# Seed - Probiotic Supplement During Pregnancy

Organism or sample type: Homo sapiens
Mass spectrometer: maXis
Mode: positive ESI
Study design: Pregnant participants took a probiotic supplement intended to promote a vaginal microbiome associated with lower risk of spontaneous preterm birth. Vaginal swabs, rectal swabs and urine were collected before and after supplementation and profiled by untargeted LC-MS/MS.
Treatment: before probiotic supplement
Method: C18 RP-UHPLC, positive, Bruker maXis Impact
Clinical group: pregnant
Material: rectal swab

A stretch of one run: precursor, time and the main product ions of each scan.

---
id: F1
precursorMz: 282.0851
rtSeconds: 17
ms2:
  155.0169: 10000
  143.0162: 7041
  185.0280: 4062
  173.0269: 4053
  167.0170: 3821
  262.1251: 3689
  203.0375: 3340
  127.0352: 2656
  216.1219: 2637
  192.0530: 2260
  183.0481: 2194
  244.1165: 2057
  221.0500: 1981
  156.0189: 1948
  157.0152: 1896
  138.0330: 1726
  123.0265: 1552
  98.9729: 1476

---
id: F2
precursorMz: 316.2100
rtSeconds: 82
ms2:
  149.0577: 10000
  105.0312: 3416
  216.1209: 2445
  159.0632: 1113
  150.0582: 810
  316.2090: 671
  144.0696: 442
  115.0367: 432
  176.0910: 416

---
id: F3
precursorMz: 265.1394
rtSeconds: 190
ms2:
  265.1369: 10000
  207.0969: 6875
  187.0728: 6294
  129.0669: 5591
  249.1092: 5352
  204.0752: 4648
  249.1433: 4333
  159.0785: 4092
  157.0609: 3318
  205.0864: 2808
  170.0705: 2542
  171.0756: 1913
  145.0620: 1840

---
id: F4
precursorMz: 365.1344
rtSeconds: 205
ms2:
  137.0575: 10000
  277.0667: 3743
  163.0730: 3564
  135.0774: 2384
  349.2017: 2231
  138.0587: 2179
  129.0497: 2000
  133.0515: 1949

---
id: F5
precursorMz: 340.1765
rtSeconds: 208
ms2:
  163.0728: 10000
  105.0304: 8926
  267.1554: 8149
  181.0443: 5518
  268.1585: 3667
  193.1308: 3518
  191.0322: 2888
  321.1636: 2852
  125.0930: 2815

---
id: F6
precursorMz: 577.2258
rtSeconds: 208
ms2:
  267.1543: 10000
  577.2244: 7017
  337.1020: 786
  268.1586: 721
  365.1281: 225
  575.2642: 204
  265.1053: 201

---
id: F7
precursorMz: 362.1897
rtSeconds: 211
ms2:
  362.1892: 10000
  229.0732: 1713

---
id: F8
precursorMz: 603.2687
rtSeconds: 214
ms2:
  415.1624: 10000
  245.0680: 4031
  227.0571: 3584
  263.0786: 2866
  416.1656: 1969
  228.0602: 412
  246.0716: 396
  417.1667: 395
  433.1721: 323
  264.0815: 255

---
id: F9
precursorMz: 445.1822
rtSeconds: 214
ms2:
  445.1817: 10000
  255.0563: 1727
  107.0465: 1611
  268.0944: 1598
  259.0866: 984
  211.0954: 635
  261.1054: 624
  233.0748: 599
  158.9933: 550
  291.0887: 515
  248.0632: 508
  443.2144: 434
  185.0449: 395
  147.0430: 384
  254.0874: 370
  256.1227: 370
  245.0703: 360
  225.0193: 335

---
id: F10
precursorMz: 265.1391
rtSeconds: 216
ms2:
  265.1403: 10000
  209.0440: 1785
  245.0689: 1444
  227.0576: 1383
  153.0198: 1232
  191.0354: 781
  105.0651: 753
  188.9840: 686
  263.1227: 613
  145.1002: 580
  91.0512: 541
  133.0992: 524
  119.0850: 457
  95.0473: 446
  149.0974: 424

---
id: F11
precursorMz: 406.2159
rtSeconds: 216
ms2:
  406.2155: 10000
  403.2118: 235
  391.1964: 172
  404.2122: 170
  403.7079: 166
  133.0842: 163
  389.1920: 157
  233.0701: 152
  89.0572: 142

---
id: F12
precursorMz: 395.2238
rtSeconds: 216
ms2:
  133.0841: 10000
  89.0562: 6899
  393.1901: 6304
  197.0455: 3230
  151.0372: 3074
  177.1107: 2527
  122.0640: 2474
  221.0737: 2006
  130.9988: 1979

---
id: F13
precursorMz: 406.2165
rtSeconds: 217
ms2:
  406.2166: 10000
  123.0763: 576
  349.1941: 435
  403.2115: 383
  403.7190: 351

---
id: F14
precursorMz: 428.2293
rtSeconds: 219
ms2:
  428.2291: 10000
  425.2222: 293
  89.0574: 289
  232.0680: 246
  425.7204: 232
  233.0694: 185
  167.0674: 127
  277.0957: 123
  251.0747: 122
  240.1068: 121
  426.2109: 117
  161.0658: 113
  218.0974: 91
  325.1083: 82
  133.0836: 78

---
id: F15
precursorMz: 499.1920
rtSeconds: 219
ms2:
  499.1931: 10000
  497.1782: 6558
  249.1438: 387
  301.0925: 295
  233.0779: 291

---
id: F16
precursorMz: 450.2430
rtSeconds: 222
ms2:
  450.2423: 10000
  447.2332: 499
  447.7338: 219
  233.0726: 205
  133.0823: 171
  354.0863: 132
  448.2366: 129
  262.1259: 123
  89.0603: 121

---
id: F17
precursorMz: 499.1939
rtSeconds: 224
ms2:
  499.1935: 10000
  151.0370: 1611
  185.0797: 487
  291.1188: 412
  233.0763: 341
  295.0786: 257
  152.0389: 199
  153.0518: 198
  169.0463: 157
  277.0939: 115
  497.2367: 100
  267.0502: 97
  480.2389: 74
  291.1547: 68
  371.1121: 66

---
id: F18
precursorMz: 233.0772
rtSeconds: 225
ms2:
  233.0755: 10000
  160.9895: 6851
  105.0331: 6240
  197.0109: 4050
  179.0012: 3518
  106.0357: 2595
  215.0194: 2573
  161.9938: 1830
  77.0374: 1775
  180.0031: 1752
  182.9912: 1486
  164.9814: 1259
  165.9905: 1251
  147.9812: 1165
  78.0406: 1024
  162.9862: 1016
  166.9936: 1016
  198.0130: 946

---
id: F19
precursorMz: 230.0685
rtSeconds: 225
ms2:
  160.9893: 10000
  105.0317: 7886
  178.9998: 7622
  197.0105: 4817
  215.0208: 2145
  149.0579: 1875
  147.9814: 1301
  145.0145: 975
  77.0369: 901
  161.9931: 764
  165.9915: 742
  116.9985: 663
  100.9892: 564
  184.0028: 499
  163.0258: 493
  180.0032: 433
  106.0360: 428
  198.0155: 280

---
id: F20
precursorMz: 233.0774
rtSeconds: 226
ms2:
  233.0749: 10000
  105.0317: 5366
  160.9896: 4534
  161.9932: 3940
  178.9998: 3677
  180.0034: 2327
  106.0344: 2217
  197.0085: 2108
  164.9807: 1350
  149.0594: 1305
  198.0120: 1305
  77.0372: 1259
  184.0056: 1113
  117.0000: 1077
  147.9829: 1068
  162.9888: 1058
  100.9891: 1040
  166.9977: 894

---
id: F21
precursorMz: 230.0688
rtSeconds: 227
ms2:
  160.9893: 10000
  105.0319: 8389
  179.0000: 7461
  197.0103: 4404
  149.0582: 2717
  215.0212: 2087
  77.0370: 1272
  165.9928: 1091
  145.0160: 1073
  147.9815: 875
  100.9890: 862
  116.9985: 656
  184.0029: 642
  161.9943: 583
  150.0611: 490
  180.0000: 439
  163.0279: 433
  118.9993: 319

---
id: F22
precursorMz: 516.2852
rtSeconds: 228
ms2:
  516.2847: 10000
  307.1887: 250
  513.2786: 204
  233.0767: 202
  305.1342: 130
  513.7780: 114
  303.1214: 91
  307.1158: 87
  307.1476: 73
  133.0864: 67
  337.1075: 56
  166.0877: 55

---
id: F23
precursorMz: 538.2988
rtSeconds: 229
ms2:
  538.2983: 10000
  535.2932: 172
  133.0856: 110
  535.7937: 82
  536.2900: 71
  337.1098: 67

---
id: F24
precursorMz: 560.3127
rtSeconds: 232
ms2:
  560.3129: 10000
  557.3011: 135
  351.1839: 86
  89.0587: 72
  337.1049: 68
  557.7998: 62
  349.1575: 62

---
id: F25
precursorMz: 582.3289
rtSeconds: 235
ms2:
  582.3279: 10000
  133.0858: 1827
  89.0580: 1161
  355.0474: 944
  177.1110: 753
  277.1047: 649
  268.0826: 597
  102.0657: 568
  155.0978: 521
  124.0801: 463
  579.3126: 463
  425.1532: 403
  321.1682: 397
  558.0126: 388
  580.3216: 304
  371.1135: 293
  443.1622: 287
  115.0748: 266

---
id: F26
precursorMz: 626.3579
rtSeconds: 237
ms2:
  623.0394: 10000
  626.3549: 6313
  624.0411: 2573
  541.0151: 1164
  133.0864: 958
  622.0350: 583
  478.9963: 553
  89.0582: 465
  559.0266: 286
  540.0115: 279
  177.1133: 254
  542.0158: 230
  475.9964: 207

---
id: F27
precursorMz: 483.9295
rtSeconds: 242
ms2:
  483.9291: 10000
  481.9236: 3320
  317.0812: 2003
  481.2658: 1147
  233.0735: 1140
  133.0830: 1005
  482.2574: 901
  277.0942: 856
  89.0596: 759
  174.0730: 730
  249.1428: 722
  482.3134: 715
  309.1471: 663
  321.1249: 581

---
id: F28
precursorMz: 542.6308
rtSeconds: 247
ms2:
  542.6304: 10000
  540.6281: 1779
  133.0829: 1213
  337.1070: 1127
  177.1101: 967
  540.9622: 579
  166.0867: 475
  335.2180: 406
  144.0765: 388
  427.2088: 376

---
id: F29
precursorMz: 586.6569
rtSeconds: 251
ms2:
  586.6556: 10000
  133.0840: 3759
  177.1087: 1356
  584.9816: 1356
  558.0093: 1289
  166.0878: 1169
  127.0374: 899
  584.6543: 854
  365.1307: 779
  124.0767: 667
  397.1230: 652
  349.1857: 644
  107.0485: 592

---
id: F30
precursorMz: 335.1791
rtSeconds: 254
ms2:
  335.1789: 10000
  333.1682: 244
  237.1071: 193
  165.0876: 121
  160.9832: 120
  197.0090: 110

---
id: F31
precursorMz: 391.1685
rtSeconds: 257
ms2:
  391.1701: 10000
  231.1189: 1249
  217.1419: 1223
  157.0826: 1187
  373.2218: 1146
  389.1984: 1073
  262.1144: 1053
  245.1344: 939
  171.0982: 789
  203.1227: 702
  227.1187: 671
  111.0783: 624
  125.0936: 614
  276.1559: 562
  355.2039: 552
  213.1086: 470
  97.1000: 459
  189.1073: 423

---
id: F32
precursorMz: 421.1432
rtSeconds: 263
ms2:
  421.1428: 10000
  419.2365: 1624
  227.1251: 710
  125.0924: 650
  245.1335: 598
  157.0830: 591
  213.1067: 532
  171.0990: 466
  231.1177: 445
  419.2001: 442
  97.0981: 298
  401.2121: 296
  305.0983: 271
  191.0696: 261
  307.1477: 237
  229.0684: 178
  153.0910: 171
  149.0589: 166

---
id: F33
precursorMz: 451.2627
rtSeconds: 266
ms2:
  448.2918: 10000
  451.2606: 6802
  449.2482: 3223
  449.2932: 2893
  335.1819: 2190
  209.0760: 1189
  393.2164: 860
  251.1191: 777
  336.1779: 636
  261.1060: 584
  349.1980: 506
  225.1057: 495
  433.2486: 495
  449.1692: 475
  434.2519: 459
  149.1334: 422
  394.2171: 422
  265.1032: 407

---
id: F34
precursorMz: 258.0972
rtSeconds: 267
ms2:
  160.9881: 10000
  178.9984: 8315
  105.0306: 7993
  197.0087: 5503
  215.0190: 2578
  163.0722: 2010
  112.9879: 1351
  165.9898: 1014
  147.9804: 1000
  161.9908: 934
  77.0365: 815
  175.0019: 799
  193.0148: 692
  198.0137: 574
  173.0448: 562
  180.0008: 520
  116.9997: 490
  184.0012: 401

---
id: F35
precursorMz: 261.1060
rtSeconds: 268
ms2:
  261.1060: 10000
  178.9991: 1080
  160.9878: 1077
  105.0306: 623
  197.0044: 550
  198.0119: 433
  215.0199: 414
  214.2135: 228
  180.9990: 206
  161.9896: 204
  112.9878: 185
  179.9992: 183
  199.0031: 170
  216.0211: 166
  165.9903: 160
  77.0351: 153
  164.9815: 124
  173.0430: 124

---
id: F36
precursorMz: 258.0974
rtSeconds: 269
ms2:
  160.9876: 10000
  178.9984: 7178
  105.0298: 5967
  197.0088: 5479
  215.0182: 2515
  163.0709: 1807
  165.9898: 1084
  112.9877: 942
  161.9906: 930
  175.0041: 809
  198.0114: 778
  173.0455: 751
  115.0036: 673
  77.0349: 624
  179.9992: 624
  106.0342: 547
  116.9992: 525
  147.9784: 507

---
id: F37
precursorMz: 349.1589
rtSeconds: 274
ms2:
  349.1577: 10000
  233.0757: 1844
  347.1435: 1047
  347.1738: 558
  249.1146: 345
  160.9893: 301
  227.1240: 263

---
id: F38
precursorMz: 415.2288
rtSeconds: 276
ms2:
  149.0562: 10000
  125.0927: 3940
  105.0321: 2002
  97.0980: 1908
  171.0982: 1564
  227.1248: 1208
  415.2304: 1027
  107.0816: 845
  159.0627: 817
  150.0600: 802
  247.1152: 739
  113.0559: 699
  89.0574: 624
  245.1351: 470
  126.0981: 411
  157.0990: 383
  189.1113: 383
  172.1035: 379

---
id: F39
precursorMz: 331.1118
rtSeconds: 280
ms2:
  331.1114: 10000
  105.0322: 396
  93.0647: 351
  271.2046: 324
  119.0823: 303
  149.0588: 255
  137.0916: 225
  295.2019: 225

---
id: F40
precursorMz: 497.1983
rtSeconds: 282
ms2:
  259.0910: 10000
  260.0941: 2166
  497.1976: 1886
  377.1535: 1682
  261.1039: 1372
  437.1773: 1168
  235.1294: 1110
  317.1338: 895
  175.1081: 566
  378.1519: 476
  157.0958: 355
  438.1732: 345
  262.1103: 330
  257.1142: 284
  495.2610: 278
  494.3065: 274
  375.1352: 204

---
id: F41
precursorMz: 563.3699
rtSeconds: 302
ms2:
  563.3728: 10000
  353.0955: 737
  561.3394: 728
  447.2679: 143
  233.0742: 134
  385.3040: 125
  354.0996: 115
  505.3112: 82
  421.2553: 60
  547.3563: 57
  337.1548: 51

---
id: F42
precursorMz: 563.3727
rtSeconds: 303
ms2:
  563.3732: 10000
  561.3389: 464
  353.0950: 119
  447.2665: 115
  561.2534: 78
  505.3081: 56
  445.2504: 52
  560.3117: 50

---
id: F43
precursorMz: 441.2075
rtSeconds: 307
ms2:
  149.0575: 10000
  439.1377: 2993
  105.0313: 1666
  173.0804: 876
  142.9354: 818
  163.0695: 818
  233.0780: 801
  439.2715: 742
  150.0612: 678
  127.0725: 620
  159.0612: 584
  123.0776: 573
  371.2105: 549
  115.0368: 485
  193.0818: 450

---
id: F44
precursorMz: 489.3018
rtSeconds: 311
ms2:
  489.3019: 10000
  317.1696: 818
  487.2991: 798
  487.2326: 745
  429.2898: 519
  393.1911: 450
  353.1913: 406
  429.2614: 406
  221.1126: 377

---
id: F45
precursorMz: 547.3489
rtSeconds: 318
ms2:
  545.3444: 10000
  125.0946: 5509
  171.0993: 3703
  387.2362: 3568
  369.2267: 2389
  143.1020: 2065
  227.1269: 1998
  337.1021: 1985
  217.1417: 1863
  189.1130: 1683
  245.1395: 1672
  431.1989: 1661
  193.1167: 1504
  433.2909: 1347
  359.2431: 1223
  433.2494: 1178
  153.0867: 1111
  249.1440: 1054

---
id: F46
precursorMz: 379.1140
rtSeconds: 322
ms2:
  379.1136: 10000
  131.0821: 357
  201.1215: 353
  105.0315: 349
  257.0664: 349

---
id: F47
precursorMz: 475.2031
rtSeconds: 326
ms2:
  163.0734: 10000
  355.1665: 9512
  415.1871: 7974
  475.2037: 7065
  105.0311: 5366
  161.0332: 4812
  257.0969: 4136
  149.0234: 3406
  149.0577: 3054
  473.2553: 2729
  361.1214: 2338
  299.1026: 2162
  233.0745: 2000
  239.0856: 1879
  275.1236: 1770
  359.1239: 1676
  473.3049: 1581
  416.1847: 1460

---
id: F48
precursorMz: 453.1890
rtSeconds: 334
ms2:
  453.1886: 10000
  451.2662: 1982
  93.0653: 507

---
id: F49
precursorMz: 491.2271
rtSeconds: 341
ms2:
  491.2271: 10000
  271.1141: 3083
  375.1451: 2101
  369.1895: 1665
  489.3322: 1509
  489.2804: 1379
  488.3261: 1033
  157.0827: 662
  261.1085: 627
  370.1920: 553
  105.0321: 445
  125.0955: 398
  161.0990: 355
  184.0693: 333

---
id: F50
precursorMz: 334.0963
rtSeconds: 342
ms2:
  149.0580: 10000
  105.0318: 8140
  160.9895: 4231
  179.0003: 3228
  197.0108: 2292
  150.0617: 1071
  215.0215: 984
  106.0356: 666
  267.0541: 663
  249.0420: 575
  77.0371: 362
  161.9930: 282
  180.0039: 274
  285.0641: 268
  198.0153: 215

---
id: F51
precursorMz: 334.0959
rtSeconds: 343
ms2:
  149.0580: 10000
  105.0317: 8506
  160.9896: 4177
  179.0005: 3201
  197.0111: 2157
  150.0613: 933
  215.0218: 870
  106.0352: 614
  249.0429: 563
  267.0532: 529
  77.0372: 278
  161.9931: 257
  180.0046: 249

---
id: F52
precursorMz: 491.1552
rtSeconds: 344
ms2:
  334.0960: 10000
  149.0583: 8804
  105.0318: 5757
  475.1081: 5273
  371.0813: 2208
  476.1115: 1512
  160.9900: 1462
  335.0985: 1187
  179.0005: 1164
  267.0535: 985
  249.0425: 974
  150.0617: 873
  197.0108: 816
  389.0921: 737
  285.0644: 465
  372.0842: 454
  106.0354: 444
  215.0224: 415

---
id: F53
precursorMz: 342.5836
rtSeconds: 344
ms2:
  105.0319: 10000
  149.0583: 7432
  265.0144: 1674
  220.9886: 1663
  212.9832: 1327
  239.0000: 1257
  283.0267: 1064
  194.9722: 1030
  106.0351: 773
  204.9684: 726
  176.9974: 681
  182.9725: 668
  150.0617: 562
  266.0171: 401
  196.9515: 396
  77.0370: 381
  81.0326: 342
  200.9826: 297

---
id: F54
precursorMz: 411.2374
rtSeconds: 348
ms2:
  411.2365: 10000
  133.0629: 5908
  149.0589: 2045
  105.0325: 868
  113.0592: 697
  119.0836: 631
  179.0032: 579
  151.0732: 546

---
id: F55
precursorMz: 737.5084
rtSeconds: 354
ms2:
  737.5084: 10000
  734.3318: 146
  337.1048: 124
  674.3071: 104
  735.3281: 101
  227.1290: 92
  133.0835: 83
  735.5051: 79
  614.2816: 73
  734.4179: 70
  155.1024: 62
  421.1982: 58
  423.1926: 56
  421.2549: 53
  675.3124: 53
  735.4128: 50

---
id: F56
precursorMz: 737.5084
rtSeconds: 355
ms2:
  737.5091: 10000
  735.4905: 565
  734.3239: 225
  674.3022: 214
  337.1034: 200
  421.1638: 171
  149.0585: 135
  365.1369: 93
  425.2447: 90
  716.9102: 87
  144.0762: 85
  203.0672: 84
  734.4536: 83
  133.0846: 82
  199.1518: 82
  735.3379: 80
  675.3060: 76

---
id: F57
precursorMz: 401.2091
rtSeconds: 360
ms2:
  296.2956: 10000
  297.2982: 2588
  401.2096: 1011
  298.3018: 314
  345.1466: 308
  239.2380: 206

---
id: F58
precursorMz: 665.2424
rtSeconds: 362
ms2:
  351.1221: 10000
  337.1062: 8838
  663.4362: 2311
  352.1255: 1866
  338.1094: 1814
  335.1272: 404
  353.1313: 284
  339.1071: 279

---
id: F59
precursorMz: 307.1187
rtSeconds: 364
ms2:
  165.0904: 10000
  149.0563: 1537
  105.0320: 1456
  193.1216: 1168
  165.1244: 809
  291.1951: 648
  245.1895: 573
  107.0842: 546
  179.1060: 525
  166.0964: 477
  181.1218: 434

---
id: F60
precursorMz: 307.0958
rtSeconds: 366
ms2:
  105.0316: 10000
  163.0747: 6826
  106.0392: 1107
  91.0523: 851
  164.0794: 546
  137.0036: 540
  162.9189: 519

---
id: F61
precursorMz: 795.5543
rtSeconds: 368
ms2:
  795.5541: 10000
  793.4547: 139
  337.1043: 130
  793.5011: 115
  792.4703: 63
  469.2487: 62
  171.1004: 59

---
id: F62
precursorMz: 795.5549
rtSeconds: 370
ms2:
  795.5538: 10000
  792.4744: 294
  792.9771: 214
  337.1024: 142
  793.4549: 113
  407.1919: 97
  408.1897: 97
  409.1906: 72
  273.1870: 59

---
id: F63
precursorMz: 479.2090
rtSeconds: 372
ms2:
  479.2089: 10000
  477.3158: 569
  477.2890: 489
  261.1088: 390
  366.1400: 269
  249.1433: 266
  171.1198: 260
  150.0991: 238
  197.0199: 238

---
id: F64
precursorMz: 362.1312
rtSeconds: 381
ms2:
  105.0329: 10000
  163.0755: 5132
  160.9910: 2747
  179.0020: 1975
  197.0128: 1509
  243.0997: 1053
  106.0356: 825
  215.0236: 724
  164.0789: 488
  341.0719: 201

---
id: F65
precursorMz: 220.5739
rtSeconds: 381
ms2:
  105.0331: 10000
  160.9913: 5991
  179.0028: 3752
  197.0138: 3308
  77.0388: 1709
  215.0254: 1443
  106.0357: 1110
  147.9859: 912
  116.9993: 688
  184.0066: 688
  95.0495: 630
  150.9850: 620
  175.0066: 547
  163.0754: 532
  128.9626: 521
  161.0940: 485
  110.9507: 448
  195.9491: 443

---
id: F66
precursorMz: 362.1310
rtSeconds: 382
ms2:
  105.0328: 10000
  163.0755: 4631
  160.9913: 2703
  179.0020: 2197
  243.1007: 1384
  197.0131: 1368
  106.0363: 887
  215.0235: 653
  164.0788: 563
  77.0382: 227
  161.9948: 218

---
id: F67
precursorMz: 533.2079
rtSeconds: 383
ms2:
  163.0756: 10000
  105.0327: 9150
  503.1447: 8257
  362.1310: 4592
  399.1164: 3669
  381.1057: 3628
  504.1480: 2739
  301.1115: 2347
  521.1547: 1475
  160.9913: 1459
  164.0790: 1133
  179.0018: 1073
  197.0133: 956
  382.1094: 844
  400.1197: 759
  363.1338: 635
  106.0363: 622
  240.0920: 582

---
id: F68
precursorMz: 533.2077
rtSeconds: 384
ms2:
  503.1449: 10000
  163.0756: 9839
  105.0329: 7407
  362.1308: 5542
  399.1157: 3923
  381.1057: 3696
  301.1110: 2986
  504.1489: 2861
  521.1555: 1268
  164.0789: 1226
  160.9910: 1068
  179.0019: 917
  400.1197: 838
  382.1090: 766
  197.0126: 740
  363.1333: 704
  106.0357: 661
  505.1493: 633

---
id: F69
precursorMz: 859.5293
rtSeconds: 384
ms2:
  859.5276: 10000
  856.5209: 320
  857.0192: 308
  857.5249: 179
  133.0859: 167
  365.1403: 137
  815.4978: 120
  177.1118: 111
  816.0035: 104
  858.0255: 104
  856.6049: 103
  89.0579: 101
  855.6022: 96
  291.2336: 82
  247.2072: 82
  683.4158: 79
  793.4908: 71
  163.0766: 65

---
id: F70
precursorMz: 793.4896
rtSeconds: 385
ms2:
  793.4872: 10000
  790.9803: 385
  790.4760: 365
  133.0858: 320
  455.2316: 212
  177.1125: 208
  791.4824: 195
  89.0589: 191
  365.1398: 179
  247.2077: 167
  291.2350: 144
  121.0644: 106
  791.9835: 104
  102.0666: 75
  165.0912: 69
  124.0806: 65
  146.0942: 65

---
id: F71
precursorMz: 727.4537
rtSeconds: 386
ms2:
  727.4462: 10000
  133.0856: 403
  724.4382: 237
  724.9414: 217
  177.1122: 193
  291.2339: 175
  247.2075: 172
  89.0589: 170
  121.0645: 139
  124.0800: 109
  725.4420: 94
  102.0670: 93
  165.0912: 88
  155.0986: 80
  146.0938: 67
  221.1404: 62

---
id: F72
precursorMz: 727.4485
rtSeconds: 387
ms2:
  727.4460: 10000
  133.0858: 200
  724.4376: 132
  724.9410: 120
  247.2075: 117
  177.1124: 102
  89.0588: 101
  291.2344: 87
  121.0643: 62
  102.0668: 56
  725.4410: 54

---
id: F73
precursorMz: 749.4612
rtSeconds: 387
ms2:
  749.4597: 10000
  133.0859: 161
  746.4519: 137
  746.9510: 113
  247.2070: 94
  89.0591: 93
  177.1111: 82
  291.2333: 75
  747.4561: 57

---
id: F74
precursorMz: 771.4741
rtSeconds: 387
ms2:
  771.4727: 10000
  705.4335: 199
  133.0857: 179
  768.9708: 124
  291.2342: 100
  768.4680: 100
  705.9389: 97
  727.4407: 88
  177.1115: 87
  727.9429: 78
  769.4745: 76
  89.0592: 67
  165.0913: 67
  365.1406: 65
  247.2076: 65
  121.0647: 64
  706.4351: 62
  147.0810: 53
